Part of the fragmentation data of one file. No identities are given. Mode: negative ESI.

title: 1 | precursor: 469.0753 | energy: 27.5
Ion m/z | Intensity
:-: | :-:
96.9601 | 100
191.0560 | 30
371.0976 | 13

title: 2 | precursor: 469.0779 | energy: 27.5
Ion m/z | Intensity
:-: | :-:
96.9601 | 100
191.0560 | 36
371.0982 | 15

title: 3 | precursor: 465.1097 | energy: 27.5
Ion m/z | Intensity
:-: | :-:
127.0251 | 4
191.0559 | 7
195.0146 | 17
213.0256 | 5
231.0358 | 49
273.0466 | 27
299.0619 | 4
301.0413 | 10
327.0572 | 10
369.0661 | 5
387.0778 | 22
405.0886 | 100
406.0909 | 14

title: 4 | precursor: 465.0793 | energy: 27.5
Ion m/z | Intensity
:-: | :-:
59.0138 | 6
85.0296 | 5
191.0560 | 100
192.0594 | 4
353.0875 | 13

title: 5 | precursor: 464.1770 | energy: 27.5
Ion m/z | Intensity
:-: | :-:
59.0138 | 15
61.9883 | 100
78.9591 | 4
191.0563 | 4

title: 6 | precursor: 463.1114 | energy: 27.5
Ion m/z | Intensity
:-: | :-:
78.9589 | 8
149.0009 | 35
194.9885 | 100
300.0273 | 5
463.1118 | 60

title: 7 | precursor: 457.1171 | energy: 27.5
Ion m/z | Intensity
:-: | :-:
59.0138 | 20
71.0138 | 11
79.9572 | 10
89.0244 | 11
95.9523 | 12
96.9601 | 100
101.0244 | 6
135.0452 | 20
161.0245 | 21
166.0635 | 22
179.0349 | 11
191.0559 | 11
275.0228 | 10
295.1032 | 39

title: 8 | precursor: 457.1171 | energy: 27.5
Ion m/z | Intensity
:-: | :-:
59.0138 | 20
71.0138 | 11
79.9572 | 10
89.0244 | 11
95.9523 | 12
96.9601 | 100
101.0244 | 6
135.0452 | 20
161.0245 | 21
166.0635 | 22
179.0349 | 11
191.0559 | 11
275.0228 | 10
295.1032 | 39

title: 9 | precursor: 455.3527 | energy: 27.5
Ion m/z | Intensity
:-: | :-:
455.3527 | 100

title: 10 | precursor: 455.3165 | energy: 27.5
Ion m/z | Intensity
:-: | :-:
377.2846 | 1
407.2954 | 1
455.3173 | 100

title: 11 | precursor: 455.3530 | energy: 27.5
Ion m/z | Intensity
:-: | :-:
455.3526 | 100

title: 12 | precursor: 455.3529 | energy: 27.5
Ion m/z | Intensity
:-: | :-:
455.3528 | 100

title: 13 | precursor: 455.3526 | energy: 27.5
Ion m/z | Intensity
:-: | :-:
407.3308 | 1
455.3526 | 100

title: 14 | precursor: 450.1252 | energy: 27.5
Ion m/z | Intensity
:-: | :-:
59.0138 | 4
61.9883 | 100
191.0559 | 15
192.0596 | 7

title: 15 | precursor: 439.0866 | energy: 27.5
Ion m/z | Intensity
:-: | :-:
78.9590 | 47
96.9604 | 18
96.9696 | 100

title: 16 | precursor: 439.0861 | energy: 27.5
Ion m/z | Intensity
:-: | :-:
78.9590 | 49
96.9604 | 19
96.9696 | 100

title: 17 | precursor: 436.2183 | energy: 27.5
Ion m/z | Intensity
:-: | :-:
59.0138 | 6
61.9883 | 100

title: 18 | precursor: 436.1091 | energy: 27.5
Ion m/z | Intensity
:-: | :-:
61.9883 | 100
69.1644 | 6

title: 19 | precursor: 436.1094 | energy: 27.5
Ion m/z | Intensity
:-: | :-:
61.9883 | 100

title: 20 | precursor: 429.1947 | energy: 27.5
Ion m/z | Intensity
:-: | :-:
99.9258 | 6
100.9336 | 8
115.9208 | 100
116.9209 | 5
116.9287 | 6
172.9546 | 6

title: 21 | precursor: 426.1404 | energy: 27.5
Ion m/z | Intensity
:-: | :-:
61.9883 | 100
135.0453 | 6
179.0346 | 6
191.0561 | 4
331.1196 | 7

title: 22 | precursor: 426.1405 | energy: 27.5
Ion m/z | Intensity
:-: | :-:
59.0137 | 4
61.9883 | 100
135.0448 | 5
179.0353 | 7
331.1176 | 6

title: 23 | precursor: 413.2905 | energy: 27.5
Ion m/z | Intensity
:-: | :-:
59.0138 | 100
69.2094 | 27

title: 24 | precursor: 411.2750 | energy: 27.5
Ion m/z | Intensity
:-: | :-:
59.0138 | 100

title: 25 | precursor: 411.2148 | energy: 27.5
Ion m/z | Intensity
:-: | :-:
50.2917 | 19
66.9919 | 24
67.4089 | 25
69.4877 | 24
69.9122 | 100
76.3052 | 21
84.7606 | 21
85.5073 | 22
87.6423 | 20
98.2055 | 26
137.2224 | 28
176.4614 | 21
187.7570 | 25
191.0558 | 41

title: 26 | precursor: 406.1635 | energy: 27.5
Ion m/z | Intensity
:-: | :-:
59.0137 | 26
61.9883 | 100
99.9260 | 19
116.9286 | 35
117.9294 | 9
120.0053 | 7
303.2411 | 9

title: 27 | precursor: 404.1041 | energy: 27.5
Ion m/z | Intensity
:-: | :-:
61.9883 | 100

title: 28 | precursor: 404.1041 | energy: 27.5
Ion m/z | Intensity
:-: | :-:
61.9883 | 100

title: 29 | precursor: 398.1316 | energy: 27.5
Ion m/z | Intensity
:-: | :-:
99.9258 | 69
115.9208 | 15
116.9286 | 12
118.8997 | 100
119.9000 | 6
134.8948 | 7
135.9024 | 22
150.8894 | 5
362.1553 | 15
398.1317 | 66

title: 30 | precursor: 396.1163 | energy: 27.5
Ion m/z | Intensity
:-: | :-:
96.9603 | 6
99.9258 | 58
115.9207 | 13
116.9285 | 9
118.8997 | 100
119.9003 | 6
134.8946 | 6
135.9025 | 17
150.8893 | 6
360.1400 | 15
396.1161 | 42

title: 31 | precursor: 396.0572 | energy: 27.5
Ion m/z | Intensity
:-: | :-:
61.9883 | 100
97.0298 | 6
121.0297 | 5
137.0246 | 17
165.0192 | 63
197.0455 | 20
301.0347 | 15
333.0613 | 14
334.0632 | 4

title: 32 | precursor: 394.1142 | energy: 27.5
Ion m/z | Intensity
:-: | :-:
61.9883 | 100
135.0452 | 16
161.0243 | 5
179.0346 | 10
331.1183 | 25

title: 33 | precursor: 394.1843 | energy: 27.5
Ion m/z | Intensity
:-: | :-:
61.9883 | 100
308.1115 | 7

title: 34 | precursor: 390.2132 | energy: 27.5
Ion m/z | Intensity
:-: | :-:
59.0137 | 9
61.9883 | 100
79.9572 | 10
96.9600 | 43

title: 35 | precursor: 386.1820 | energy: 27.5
Ion m/z | Intensity
:-: | :-:
59.0138 | 21
61.9883 | 100
71.0139 | 4
74.0246 | 5
211.1333 | 9

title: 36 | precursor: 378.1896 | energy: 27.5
Ion m/z | Intensity
:-: | :-:
61.9883 | 100

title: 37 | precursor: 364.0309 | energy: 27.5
Ion m/z | Intensity
:-: | :-:
61.9882 | 13
69.0346 | 7
121.0294 | 7
135.0454 | 22
136.0483 | 12
137.0243 | 17
161.0243 | 7
162.0282 | 5
165.0191 | 100
166.0221 | 8
179.0343 | 16
180.0377 | 7
301.0353 | 35
332.1216 | 19

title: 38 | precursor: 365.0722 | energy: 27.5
Ion m/z | Intensity
:-: | :-:
85.0294 | 9
93.0347 | 5
96.9696 | 6
191.0560 | 100
192.0595 | 4

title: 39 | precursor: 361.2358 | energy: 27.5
Ion m/z | Intensity
:-: | :-:
59.0137 | 20
279.2327 | 100
280.2363 | 12
361.2360 | 18

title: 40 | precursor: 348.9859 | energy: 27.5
Ion m/z | Intensity
:-: | :-:
61.9883 | 100
206.9743 | 71
207.9753 | 5

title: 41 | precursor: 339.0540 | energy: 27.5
Ion m/z | Intensity
:-: | :-:
96.9601 | 100
339.0538 | 7

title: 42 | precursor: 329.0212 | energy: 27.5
Ion m/z | Intensity
:-: | :-:
59.0137 | 45
117.0043 | 4
143.0203 | 5
159.0149 | 64
160.0159 | 4
168.9994 | 4
187.0098 | 100
188.0095 | 8
201.0253 | 14

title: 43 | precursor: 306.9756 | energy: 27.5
Ion m/z | Intensity
:-: | :-:
61.9883 | 100
134.9608 | 6
136.9399 | 17
162.9899 | 4
163.9871 | 5
164.9638 | 35
178.9504 | 16
206.9745 | 14
276.8661 | 10
306.9751 | 9

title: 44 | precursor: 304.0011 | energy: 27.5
Ion m/z | Intensity
:-: | :-:
61.9883 | 100
82.0021 | 4
161.9899 | 20
236.9424 | 5
263.8484 | 21
279.8829 | 15
280.3263 | 4
304.0013 | 19

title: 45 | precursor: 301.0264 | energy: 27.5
Ion m/z | Intensity
:-: | :-:
59.0137 | 90
115.0250 | 13
117.0044 | 8
159.0148 | 100
160.0162 | 6
201.0253 | 22
301.0264 | 46

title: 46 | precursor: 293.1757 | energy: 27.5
Ion m/z | Intensity
:-: | :-:
71.0137 | 8
177.0919 | 5
192.1156 | 7
205.1232 | 7
220.1466 | 48
221.1544 | 100
222.1580 | 7
236.1051 | 67
237.1091 | 5
293.1764 | 7

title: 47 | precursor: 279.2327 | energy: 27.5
Ion m/z | Intensity
:-: | :-:
239.8951 | 1
279.2328 | 100

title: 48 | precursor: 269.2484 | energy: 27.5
Ion m/z | Intensity
:-: | :-:
71.5137 | 1
211.0774 | 1
269.2483 | 100

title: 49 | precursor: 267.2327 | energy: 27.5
Ion m/z | Intensity
:-: | :-:
59.0138 | 1
65.0033 | 1
98.9559 | 1
267.2326 | 100

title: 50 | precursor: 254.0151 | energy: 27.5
Ion m/z | Intensity
:-: | :-:
59.0136 | 6
61.9883 | 100

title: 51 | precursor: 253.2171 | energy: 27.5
Ion m/z | Intensity
:-: | :-:
59.0137 | 1
253.2170 | 100

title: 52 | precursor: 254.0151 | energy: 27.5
Ion m/z | Intensity
:-: | :-:
61.9883 | 100

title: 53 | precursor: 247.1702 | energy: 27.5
Ion m/z | Intensity
:-: | :-:
184.0020 | 1
247.1701 | 100

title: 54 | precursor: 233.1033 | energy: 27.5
Ion m/z | Intensity
:-: | :-:
74.9907 | 10
134.9940 | 8
149.0095 | 74
161.0638 | 4
217.0719 | 100
218.0732 | 6
233.1032 | 94

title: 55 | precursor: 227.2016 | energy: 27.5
Ion m/z | Intensity
:-: | :-:
227.2016 | 100

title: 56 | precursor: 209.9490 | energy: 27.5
Ion m/z | Intensity
:-: | :-:
61.9883 | 100
209.9488 | 31

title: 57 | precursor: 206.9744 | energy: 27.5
Ion m/z | Intensity
:-: | :-:
61.9883 | 100
206.9743 | 7

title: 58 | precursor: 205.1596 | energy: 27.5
Ion m/z | Intensity
:-: | :-:
189.1286 | 2
205.1596 | 100

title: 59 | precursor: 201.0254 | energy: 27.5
Ion m/z | Intensity
:-: | :-:
59.0138 | 100
157.0355 | 6
201.0254 | 10

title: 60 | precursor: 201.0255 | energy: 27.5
Ion m/z | Intensity
:-: | :-:
59.0138 | 100
157.0356 | 6
201.0254 | 11

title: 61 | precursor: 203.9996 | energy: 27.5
Ion m/z | Intensity
:-: | :-:
61.9883 | 100

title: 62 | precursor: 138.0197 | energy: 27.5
Ion m/z | Intensity
:-: | :-:
108.0217 | 85
138.0197 | 100

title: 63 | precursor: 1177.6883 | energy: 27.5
Ion m/z | Intensity
:-: | :-:
209.1181 | 14
503.3375 | 100
504.3409 | 11

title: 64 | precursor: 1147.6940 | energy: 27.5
Ion m/z | Intensity
:-: | :-:
117.0346 | 25
119.0502 | 5
145.0295 | 95
163.0400 | 4
633.3787 | 100
634.3826 | 14

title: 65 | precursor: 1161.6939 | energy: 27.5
Ion m/z | Intensity
:-: | :-:
485.3269 | 100
486.3303 | 10

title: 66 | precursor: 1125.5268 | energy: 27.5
Ion m/z | Intensity
:-: | :-:
93.0345 | 77
121.0295 | 11
137.0244 | 100
227.0712 | 24
281.0664 | 34
323.0769 | 18
487.3426 | 44
488.3465 | 4

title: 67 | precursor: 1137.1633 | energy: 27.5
Ion m/z | Intensity
:-: | :-:
191.0561 | 5
201.0193 | 5
203.0348 | 5
229.0141 | 12
257.0092 | 9
275.0196 | 33
283.9961 | 4
299.9913 | 4
300.9987 | 100
302.0019 | 5
783.0680 | 97
784.0716 | 12

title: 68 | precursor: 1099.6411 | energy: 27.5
Ion m/z | Intensity
:-: | :-:
171.1026 | 14
185.1181 | 6
197.1183 | 7
209.1181 | 100
211.1341 | 6
227.1287 | 10
235.0820 | 10
253.0926 | 19
307.1912 | 31
309.2066 | 9
325.2017 | 30
327.2173 | 52
545.2961 | 5
563.3071 | 7

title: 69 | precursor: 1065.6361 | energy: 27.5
Ion m/z | Intensity
:-: | :-:
111.0816 | 8
169.1234 | 4
197.1182 | 43
209.1181 | 100
211.1337 | 6
227.1286 | 13
235.0822 | 6
253.0927 | 18
291.1965 | 15
309.2069 | 61
310.2101 | 4

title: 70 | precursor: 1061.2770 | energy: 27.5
Ion m/z | Intensity
:-: | :-:
85.0294 | 6
191.0560 | 100
353.0873 | 30

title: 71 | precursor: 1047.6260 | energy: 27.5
Ion m/z | Intensity
:-: | :-:
109.0660 | 5
111.0816 | 14
191.0560 | 9
195.1389 | 13
207.1025 | 17
225.1133 | 6
247.2063 | 5
253.0927 | 8
291.1965 | 100
292.1995 | 5
293.2121 | 31
737.4117 | 21

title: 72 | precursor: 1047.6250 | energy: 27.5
Ion m/z | Intensity
:-: | :-:
163.1128 | 4
209.1181 | 100
227.1287 | 11
235.0819 | 4
253.0927 | 12
289.1812 | 6
293.2121 | 42
307.1912 | 6
445.2073 | 4

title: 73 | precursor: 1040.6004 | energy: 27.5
Ion m/z | Intensity
:-: | :-:
123.8666 | 68
361.0413 | 73
541.5869 | 79
760.8400 | 83
886.9429 | 100

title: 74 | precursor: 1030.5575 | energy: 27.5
Ion m/z | Intensity
:-: | :-:
78.9590 | 100
106.8866 | 37
116.9286 | 90
152.9957 | 63
191.0564 | 99
192.0585 | 40
293.2130 | 48
294.2141 | 35
309.2118 | 36
885.4569 | 41
987.2089 | 41

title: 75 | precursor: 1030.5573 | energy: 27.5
Ion m/z | Intensity
:-: | :-:
78.9589 | 80
152.9952 | 53
161.0477 | 37
191.0565 | 100
207.8432 | 42
311.2686 | 49
536.8111 | 41
772.8254 | 42

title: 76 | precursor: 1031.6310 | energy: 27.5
Ion m/z | Intensity
:-: | :-:
165.1284 | 8
195.1389 | 7
209.1181 | 100
223.1336 | 5
227.1287 | 12
253.0927 | 19
275.2013 | 9
291.1964 | 12
293.2121 | 95
294.2157 | 5

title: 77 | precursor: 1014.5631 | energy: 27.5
Ion m/z | Intensity
:-: | :-:
115.0176 | 65
154.0416 | 71
397.1351 | 88
448.0558 | 71
579.3621 | 79
900.9119 | 100

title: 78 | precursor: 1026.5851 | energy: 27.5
Ion m/z | Intensity
:-: | :-:
78.9591 | 100
135.0452 | 34
143.1381 | 27
152.9957 | 78
167.0028 | 26
191.0562 | 55
277.2182 | 30
552.7502 | 30

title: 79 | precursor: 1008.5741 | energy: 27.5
Ion m/z | Intensity
:-: | :-:
78.1076 | 73
78.9728 | 77
244.0303 | 84
278.1173 | 79
284.2148 | 88
513.0302 | 78
652.3902 | 83
836.3242 | 83
960.0035 | 100

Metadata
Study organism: Nyssa sinensis
Acquired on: Q Exactive
Dataset: Reference metabolome of Nyssa sinensis, several tissues, redundant spectra removed
